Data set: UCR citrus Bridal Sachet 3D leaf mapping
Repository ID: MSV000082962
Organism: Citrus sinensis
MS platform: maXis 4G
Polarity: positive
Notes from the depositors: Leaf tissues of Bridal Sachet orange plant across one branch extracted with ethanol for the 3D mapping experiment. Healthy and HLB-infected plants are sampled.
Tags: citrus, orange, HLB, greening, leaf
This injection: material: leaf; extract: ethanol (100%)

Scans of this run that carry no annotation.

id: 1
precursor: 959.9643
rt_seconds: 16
masses: [175.106, 216.969, 235.960, 262.983, 277.089, 281.076, 304.153, 317.991, 339.917, 365.106, 367.113, 381.074, 388.072, 403.065, 425.990, 453.965, 531.022, 535.947, 617.084, 620.070, 621.058, 623.122, 707.216, 774.216, 842.213, 902.876, 957.985, 959.966]
heights: [18, 18, 10, 13, 11, 15, 20, 14, 11, 100, 16, 58, 13, 10, 14, 12, 10, 10, 16, 15, 10, 11, 12, 13, 10, 10, 21, 63]

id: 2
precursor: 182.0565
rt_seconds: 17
masses: [90.942, 103.035, 114.981, 131.960, 141.957, 157.972, 159.968, 162.021, 171.027, 177.978, 182.058]
heights: [5, 7, 7, 4, 6, 5, 31, 9, 7, 8, 100]

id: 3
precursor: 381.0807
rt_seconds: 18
masses: [85.063, 90.947, 116.061, 148.049, 163.041, 169.033, 174.970, 188.967, 220.028, 221.122, 247.050, 261.037, 263.145, 266.062, 268.048, 278.029, 296.060, 337.025, 337.060, 358.055, 378.937, 379.112, 381.082]
heights: [7, 7, 11, 3, 3, 4, 5, 6, 2, 3, 3, 5, 3, 4, 4, 5, 9, 4, 3, 5, 3, 3, 100]

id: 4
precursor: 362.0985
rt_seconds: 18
masses: [85.024, 99.039, 109.021, 115.033, 116.066, 127.035, 128.030, 145.050, 147.057, 163.061, 164.062, 165.010, 170.002, 180.070, 180.085, 184.982, 185.039, 191.039, 200.048, 203.055, 209.048, 218.953, 226.953, 228.092, 272.059, 279.042, 281.069, 347.026]
heights: [71, 23, 12, 27, 20, 64, 14, 79, 30, 100, 26, 18, 12, 11, 19, 12, 33, 32, 45, 94, 37, 15, 15, 16, 14, 18, 50, 18]

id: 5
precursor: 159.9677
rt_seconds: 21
masses: [84.957, 114.044, 118.926, 125.904, 135.952, 141.956, 157.044, 159.966]
heights: [56, 95, 56, 28, 56, 98, 53, 100]

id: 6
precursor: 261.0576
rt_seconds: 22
masses: [136.951, 162.971, 194.019, 225.164, 242.983, 243.046, 261.059]
heights: [16, 11, 16, 5, 8, 10, 100]

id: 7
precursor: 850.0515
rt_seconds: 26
masses: [115.034, 173.994, 181.982, 243.942, 245.936, 249.903, 249.935, 278.979, 305.137, 317.954, 319.928, 335.954, 346.854, 399.912, 409.938, 415.889, 425.808, 438.967, 624.675, 640.844, 675.985, 693.968, 713.659, 719.305, 797.380, 807.997, 809.002, 810.009]
heights: [9, 7, 7, 8, 11, 6, 7, 7, 8, 8, 14, 6, 7, 7, 6, 7, 8, 9, 7, 9, 8, 6, 7, 7, 6, 100, 29, 9]

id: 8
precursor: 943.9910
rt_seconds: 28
masses: [231.080, 291.116, 492.839, 502.922, 538.858, 539.897, 552.864, 564.739, 686.736, 690.688, 694.986, 731.997, 733.830, 760.378, 769.003, 782.777, 823.749, 848.902, 857.590, 865.355, 943.984]
heights: [20, 9, 6, 9, 5, 10, 8, 5, 7, 9, 10, 10, 9, 12, 10, 9, 7, 6, 8, 6, 100]

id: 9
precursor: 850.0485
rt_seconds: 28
masses: [291.111, 299.926, 299.969, 337.947, 350.962, 436.943, 454.148, 462.797, 471.954, 497.421, 528.949, 533.993, 544.740, 599.002, 668.026, 675.974, 676.017, 689.333, 703.870, 706.785, 719.362, 757.728, 792.746, 807.922, 807.999, 808.997, 810.053, 850.056]
heights: [5, 9, 8, 7, 6, 5, 6, 8, 8, 8, 13, 7, 8, 8, 5, 17, 7, 6, 5, 8, 9, 5, 6, 9, 100, 21, 7, 21]

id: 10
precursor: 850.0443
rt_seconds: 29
masses: [154.995, 171.998, 175.989, 233.018, 236.964, 247.954, 276.968, 367.108, 369.934, 404.906, 439.916, 446.936, 471.865, 474.916, 512.966, 525.947, 552.771, 558.857, 559.848, 560.529, 565.961, 592.751, 677.982, 722.026, 725.959, 759.040, 808.007, 850.052]
heights: [9, 8, 13, 8, 10, 8, 9, 8, 10, 10, 9, 8, 11, 13, 10, 8, 9, 11, 10, 9, 13, 9, 8, 11, 10, 14, 100, 10]

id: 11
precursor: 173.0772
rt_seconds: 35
masses: [84.956, 88.948, 113.958, 131.923, 138.983, 148.971, 150.013, 162.010, 167.948, 167.966, 173.078]
heights: [14, 7, 10, 4, 7, 8, 7, 16, 7, 6, 100]

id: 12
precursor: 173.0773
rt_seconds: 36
masses: [84.955, 130.004, 149.939, 153.963, 167.018, 173.078]
heights: [17, 8, 15, 7, 4, 100]

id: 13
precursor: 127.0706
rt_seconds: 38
masses: [84.949, 84.962, 102.961, 127.070]
heights: [6, 7, 8, 100]

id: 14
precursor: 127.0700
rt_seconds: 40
masses: [84.951, 102.978, 111.990, 113.031, 113.942, 120.981, 127.069]
heights: [11, 5, 12, 10, 9, 10, 100]

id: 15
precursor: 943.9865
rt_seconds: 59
masses: [198.077, 313.969, 414.362, 454.945, 481.705, 558.817, 686.781, 705.961, 735.730, 775.684, 780.088, 791.567, 826.911, 839.345, 915.738, 922.016, 923.018]
heights: [68, 82, 100, 53, 47, 47, 56, 53, 56, 88, 91, 47, 47, 59, 44, 56, 59]

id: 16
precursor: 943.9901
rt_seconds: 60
masses: [257.103, 301.245, 400.841, 551.809, 649.108, 670.877, 690.587, 733.651, 737.839, 742.869, 743.766, 765.324, 770.276, 774.235, 774.647, 817.732, 836.683, 919.515, 922.624, 930.377, 943.995]
heights: [11, 9, 10, 11, 11, 12, 11, 6, 7, 10, 12, 13, 10, 7, 8, 8, 6, 12, 8, 5, 100]

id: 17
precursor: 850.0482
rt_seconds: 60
masses: [153.063, 185.935, 199.053, 211.063, 245.951, 246.922, 266.929, 404.915, 410.950, 433.728, 440.954, 449.957, 460.984, 491.109, 565.362, 582.813, 593.886, 622.751, 637.764, 655.965, 675.984, 714.832, 721.715, 721.819, 767.965, 768.514, 808.005, 809.030]
heights: [6, 9, 10, 9, 9, 9, 29, 7, 6, 8, 6, 6, 7, 8, 7, 7, 7, 11, 9, 10, 16, 8, 7, 7, 8, 9, 100, 15]

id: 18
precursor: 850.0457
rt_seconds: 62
masses: [115.030, 132.990, 212.913, 245.927, 254.969, 266.925, 267.984, 300.914, 304.865, 319.934, 348.097, 350.886, 451.942, 452.940, 454.766, 583.973, 628.919, 633.818, 635.966, 640.690, 675.972, 710.737, 783.705, 785.023, 808.008, 809.003, 809.996]
heights: [10, 17, 8, 8, 13, 8, 8, 10, 11, 8, 8, 8, 6, 11, 8, 5, 9, 9, 8, 8, 14, 17, 11, 9, 100, 32, 8]

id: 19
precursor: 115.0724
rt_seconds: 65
masses: [97.060, 108.954, 115.072]
heights: [46, 12, 100]

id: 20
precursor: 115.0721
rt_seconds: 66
masses: [74.930, 90.943, 93.033, 97.060, 100.940, 104.010, 108.955, 115.072]
heights: [10, 16, 7, 73, 10, 13, 8, 100]

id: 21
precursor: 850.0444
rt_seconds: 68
masses: [159.088, 226.909, 227.924, 246.927, 256.968, 279.895, 315.948, 317.939, 357.958, 367.891, 431.949, 563.970, 605.034, 617.882, 627.802, 629.865, 655.974, 657.334, 678.875, 690.966, 694.793, 697.883, 738.198, 807.999, 808.997, 809.054, 809.935, 850.050]
heights: [7, 13, 8, 8, 16, 10, 12, 7, 11, 7, 10, 14, 9, 9, 8, 8, 9, 8, 9, 7, 7, 10, 8, 100, 13, 13, 7, 14]

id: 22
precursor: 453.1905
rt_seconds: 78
masses: [105.033, 132.046, 160.071, 161.065, 181.011, 205.131, 214.835, 215.982, 218.943, 223.133, 231.016, 256.956, 264.904, 277.144, 307.065, 328.983, 350.057, 387.019, 450.284, 451.142, 453.191]
heights: [12, 9, 20, 8, 9, 12, 7, 8, 11, 10, 8, 7, 10, 7, 11, 7, 11, 16, 9, 8, 100]

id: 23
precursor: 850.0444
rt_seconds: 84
masses: [176.993, 177.043, 288.002, 291.943, 307.935, 340.911, 348.975, 359.945, 361.087, 376.194, 383.132, 413.135, 468.917, 567.061, 574.021, 580.009, 626.378, 635.978, 645.890, 652.036, 677.942, 693.917, 755.074, 804.533, 807.997, 808.064, 808.987, 847.374]
heights: [12, 9, 8, 8, 12, 11, 7, 13, 8, 8, 8, 8, 10, 8, 7, 7, 7, 8, 8, 8, 9, 9, 7, 10, 100, 18, 17, 7]

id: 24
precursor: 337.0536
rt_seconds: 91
masses: [83.050, 105.032, 120.079, 130.089, 131.029, 169.017, 188.069, 207.046, 211.018, 221.058, 236.878, 279.075, 291.050, 317.243, 335.126, 337.056]
heights: [6, 12, 3, 9, 4, 7, 8, 5, 6, 7, 4, 5, 9, 9, 6, 100]

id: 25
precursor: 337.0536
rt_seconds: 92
masses: [177.046, 181.035, 245.086, 247.086, 247.896, 256.165, 282.015, 292.985, 294.930, 317.044, 319.050, 322.324, 326.988, 337.051]
heights: [9, 7, 10, 9, 6, 6, 6, 5, 12, 6, 8, 10, 11, 100]

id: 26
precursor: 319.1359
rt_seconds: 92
masses: [125.958, 148.046, 171.059, 187.149, 191.123, 205.019, 227.061, 258.238, 276.983, 316.932, 319.140]
heights: [10, 8, 8, 11, 8, 7, 15, 10, 9, 5, 100]

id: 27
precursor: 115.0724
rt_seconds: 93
masses: [96.081, 97.061, 98.063, 100.945, 115.072]
heights: [3, 33, 7, 5, 100]

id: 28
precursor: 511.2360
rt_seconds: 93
masses: [147.038, 150.060, 153.050, 177.056, 243.083, 266.013, 297.036, 328.210, 335.131, 341.997, 349.185, 359.945, 364.113, 370.174, 444.043, 457.425, 461.061, 462.057, 485.095, 511.241]
heights: [2, 3, 4, 3, 3, 3, 6, 6, 3, 6, 8, 4, 5, 3, 3, 3, 2, 3, 4, 100]

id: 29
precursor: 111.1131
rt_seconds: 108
masses: [83.079, 86.997, 88.017, 96.014, 96.124, 97.003, 99.012, 111.113]
heights: [3, 19, 5, 10, 2, 5, 13, 100]

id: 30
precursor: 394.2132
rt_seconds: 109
masses: [87.011, 119.088, 126.010, 146.022, 184.023, 185.161, 216.983, 223.146, 231.161, 271.122, 281.943, 295.787, 306.069, 326.035, 345.142, 352.998, 357.051, 376.325, 392.073, 394.212]
heights: [19, 17, 7, 12, 16, 13, 13, 10, 11, 12, 11, 11, 10, 11, 13, 8, 9, 9, 10, 100]

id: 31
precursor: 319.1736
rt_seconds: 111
masses: [159.999, 189.074, 201.949, 237.022, 237.077, 255.060, 255.914, 261.091, 266.018, 275.039, 276.005, 284.975, 295.046, 297.065, 301.112, 303.352, 311.148, 317.217, 319.175]
heights: [10, 10, 4, 6, 9, 9, 5, 5, 11, 4, 9, 11, 10, 6, 6, 10, 7, 6, 100]

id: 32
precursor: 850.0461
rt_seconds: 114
masses: [80.943, 116.029, 154.998, 185.946, 225.164, 234.959, 248.934, 258.081, 258.968, 300.948, 334.393, 337.126, 373.958, 384.021, 426.941, 429.182, 448.986, 462.977, 543.961, 675.970, 689.549, 735.165, 736.058, 755.136, 807.939, 808.005, 809.001, 850.049]
heights: [10, 11, 9, 9, 13, 12, 10, 8, 12, 10, 8, 8, 12, 15, 9, 16, 12, 15, 10, 13, 11, 9, 10, 17, 9, 100, 16, 15]

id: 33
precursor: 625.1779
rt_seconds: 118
masses: [314.075, 325.069, 337.073, 355.083, 367.079, 368.081, 379.101, 381.101, 385.098, 395.110, 433.092, 439.097, 469.112, 487.127, 489.135, 493.092, 505.127, 506.139, 542.143, 559.136, 560.163, 571.150, 589.146, 590.151, 607.167, 608.174, 622.029, 625.182]
heights: [19, 34, 17, 76, 54, 14, 14, 16, 35, 18, 17, 15, 36, 92, 14, 17, 42, 24, 15, 17, 15, 25, 39, 23, 80, 31, 34, 100]

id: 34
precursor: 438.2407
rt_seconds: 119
masses: [99.037, 129.049, 171.025, 177.052, 189.148, 193.056, 223.127, 248.093, 271.038, 305.903, 332.853, 337.937, 361.443, 371.008, 381.999, 386.424, 395.054, 401.212, 412.389, 422.116, 433.526]
heights: [80, 76, 28, 39, 52, 65, 52, 39, 35, 35, 61, 80, 46, 70, 48, 63, 52, 100, 43, 65, 24]

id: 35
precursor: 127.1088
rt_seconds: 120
masses: [84.940, 105.036, 109.098, 109.148, 110.103, 127.107]
heights: [9, 11, 73, 4, 6, 100]

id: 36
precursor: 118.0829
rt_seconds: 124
masses: [94.939, 113.998, 114.916, 118.083]
heights: [9, 16, 6, 100]

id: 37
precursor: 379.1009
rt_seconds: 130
masses: [171.187, 195.089, 201.169, 212.100, 232.005, 251.021, 271.040, 275.114, 275.996, 288.931, 315.075, 377.218, 379.106]
heights: [11, 11, 10, 9, 9, 11, 13, 9, 11, 9, 8, 16, 100]

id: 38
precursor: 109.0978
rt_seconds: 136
masses: [79.049, 81.065, 86.998, 90.944, 94.011, 98.008, 109.098]
heights: [5, 15, 11, 4, 5, 7, 100]

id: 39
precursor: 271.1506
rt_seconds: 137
masses: [103.073, 121.096, 146.966, 174.990, 214.915, 238.040, 243.090, 247.086, 252.079, 266.914, 271.151]
heights: [11, 12, 6, 7, 8, 11, 11, 7, 5, 4, 100]

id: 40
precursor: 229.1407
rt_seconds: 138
masses: [107.946, 109.104, 130.999, 132.022, 165.013, 186.948, 191.017, 205.966, 229.140]
heights: [9, 11, 8, 12, 8, 13, 7, 9, 100]

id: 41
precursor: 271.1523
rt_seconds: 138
masses: [98.973, 149.010, 176.969, 199.976, 207.058, 211.064, 211.171, 219.028, 224.995, 229.031, 229.984, 246.971, 247.083, 252.100, 253.128, 254.171, 271.152]
heights: [2, 3, 4, 4, 2, 3, 2, 3, 2, 4, 3, 3, 11, 4, 2, 1, 100]

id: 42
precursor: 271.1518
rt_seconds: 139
masses: [98.966, 127.068, 130.999, 131.047, 152.958, 195.007, 215.002, 215.999, 224.055, 229.068, 231.055, 247.085, 253.004, 271.152]
heights: [1, 1, 1, 2, 3, 2, 1, 1, 2, 1, 1, 4, 1, 100]

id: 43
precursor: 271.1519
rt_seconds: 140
masses: [81.027, 84.955, 109.094, 118.092, 167.017, 177.012, 201.086, 246.982, 247.061, 247.094, 249.104, 264.915, 271.152]
heights: [2, 3, 1, 2, 4, 4, 3, 2, 2, 3, 3, 2, 100]

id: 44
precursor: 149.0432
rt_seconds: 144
masses: [91.056, 114.998, 128.999, 133.013, 134.917, 149.042]
heights: [25, 12, 8, 45, 10, 100]

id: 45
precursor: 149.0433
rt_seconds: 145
masses: [125.005, 129.997, 131.003, 149.042]
heights: [29, 18, 24, 100]

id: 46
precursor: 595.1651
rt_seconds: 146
masses: [167.022, 177.056, 187.039, 243.034, 287.053, 288.058, 294.152, 325.061, 343.083, 344.087, 393.682, 394.110, 397.100, 416.861, 445.114, 449.101, 450.085, 460.168, 463.126, 464.150, 472.154, 472.909, 476.135, 504.527, 526.519, 560.791, 592.623, 595.172]
heights: [9, 15, 11, 9, 19, 14, 8, 8, 58, 16, 15, 9, 8, 8, 27, 19, 9, 9, 41, 12, 8, 9, 9, 9, 16, 11, 9, 100]

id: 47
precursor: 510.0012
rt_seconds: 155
masses: [121.098, 152.982, 163.056, 182.112, 249.043, 262.760, 292.985, 296.976, 323.127, 347.053, 350.872, 353.013, 356.879, 361.982, 372.895, 396.033, 423.967, 426.033, 428.934, 450.177, 451.237, 455.144, 494.185]
heights: [57, 49, 65, 65, 51, 62, 41, 65, 43, 41, 51, 51, 43, 76, 43, 46, 76, 54, 43, 78, 43, 100, 49]

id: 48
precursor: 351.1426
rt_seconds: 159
masses: [126.995, 131.000, 132.994, 181.016, 203.020, 219.033, 227.039, 246.983, 247.129, 248.906, 258.172, 261.067, 262.018, 265.136, 267.847, 271.086, 299.089, 303.060, 310.067, 311.087, 316.943, 318.077, 329.066, 330.077, 332.107, 341.027, 349.180, 351.143]
heights: [32, 22, 8, 10, 8, 9, 8, 10, 86, 6, 11, 6, 11, 26, 8, 7, 7, 9, 9, 13, 10, 7, 10, 6, 9, 9, 7, 100]

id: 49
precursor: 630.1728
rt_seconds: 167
masses: [85.025, 147.064, 153.018, 171.032, 177.051, 179.034, 195.028, 251.025, 303.088, 304.089, 331.067, 331.102, 340.069, 345.102, 359.042, 377.053, 395.064, 396.068, 449.149, 450.149, 465.141, 476.118, 476.576, 477.128, 483.113, 485.088, 485.117, 630.170]
heights: [19, 6, 17, 5, 8, 5, 5, 5, 100, 16, 7, 10, 5, 5, 10, 11, 15, 5, 21, 5, 19, 67, 5, 9, 10, 5, 6, 43]

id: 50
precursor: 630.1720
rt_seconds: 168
masses: [85.020, 129.053, 147.062, 153.015, 177.056, 233.032, 237.020, 303.086, 304.089, 325.085, 331.100, 377.057, 378.051, 395.065, 395.097, 431.136, 431.164, 449.148, 450.146, 465.114, 466.146, 467.148, 476.114, 477.117, 583.187, 627.308, 627.349, 630.172]
heights: [8, 27, 12, 19, 9, 7, 9, 100, 23, 7, 30, 10, 13, 9, 8, 10, 7, 19, 15, 8, 14, 7, 40, 22, 9, 7, 8, 28]

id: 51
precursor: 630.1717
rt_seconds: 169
masses: [129.052, 130.057, 147.061, 153.021, 177.060, 243.082, 253.039, 258.056, 299.052, 299.153, 301.068, 302.070, 302.958, 303.078, 304.128, 305.107, 331.106, 379.426, 393.054, 420.994, 437.139, 449.181, 464.134, 466.163, 475.108, 476.122, 476.187, 573.455]
heights: [14, 22, 44, 15, 20, 14, 20, 42, 16, 14, 64, 41, 15, 100, 18, 25, 30, 18, 24, 14, 16, 15, 15, 16, 19, 15, 21, 27]
